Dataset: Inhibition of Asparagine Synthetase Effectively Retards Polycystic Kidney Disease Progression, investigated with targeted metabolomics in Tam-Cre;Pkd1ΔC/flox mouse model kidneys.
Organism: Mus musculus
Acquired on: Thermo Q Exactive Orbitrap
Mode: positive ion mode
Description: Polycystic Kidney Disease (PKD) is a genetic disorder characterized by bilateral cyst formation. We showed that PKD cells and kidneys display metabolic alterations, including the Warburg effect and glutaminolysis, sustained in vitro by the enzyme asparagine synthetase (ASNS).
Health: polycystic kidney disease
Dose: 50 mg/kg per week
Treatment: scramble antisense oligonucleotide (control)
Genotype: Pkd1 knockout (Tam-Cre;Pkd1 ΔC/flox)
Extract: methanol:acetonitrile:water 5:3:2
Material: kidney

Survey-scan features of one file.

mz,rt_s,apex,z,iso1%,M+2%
291.163,41,7.6e5,-,-,-
169.036,41,7.6e5,-,-,-
203.139,41,7.5e5,-,-,-
77.023,41,7.0e5,-,-,-
233.149,41,7.0e5,-,-,-
290.135,41,6.8e5,-,-,-
146.165,41,6.5e5,-,-,-
219.134,41,6.4e5,-,-,-
233.059,41,6.2e5,-,-,-
88.022,41,6.2e5,-,-,-
245.077,41,6.0e5,-,-,-
180.102,41,5.9e5,-,-,-
247.042,41,5.7e5,-,-,-
282.120,41,5.6e5,-,-,-
738.174,41,5.2e5,-,-,-
565.194,41,5.1e5,-,-,-
174.149,41,5.1e5,-,-,-
305.128,41,5.1e5,1,31,-
437.133,41,4.9e5,-,-,-
260.160,41,4.9e5,-,-,-
278.572,41,4.8e5,-,-,-
229.118,41,4.8e5,-,-,-
76.021,41,4.7e5,-,-,-
175.108,41,4.7e5,-,-,-
205.120,41,4.6e5,-,-,-
133.061,41,4.6e5,-,-,-
267.134,41,4.5e5,-,-,-
229.088,41,4.3e5,-,-,-
189.087,41,4.2e5,-,-,-
487.198,41,4.0e5,-,-,-
177.055,41,3.9e5,-,-,-
146.092,41,3.7e5,-,-,-
136.076,41,3.7e5,-,-,-
338.101,41,3.7e5,-,-,-
219.097,41,3.7e5,-,-,-
275.160,41,3.7e5,-,-,-
246.145,41,3.4e5,-,-,-
115.050,41,3.2e5,-,-,-
143.034,41,3.2e5,-,-,-
292.114,41,3.1e5,-,-,-
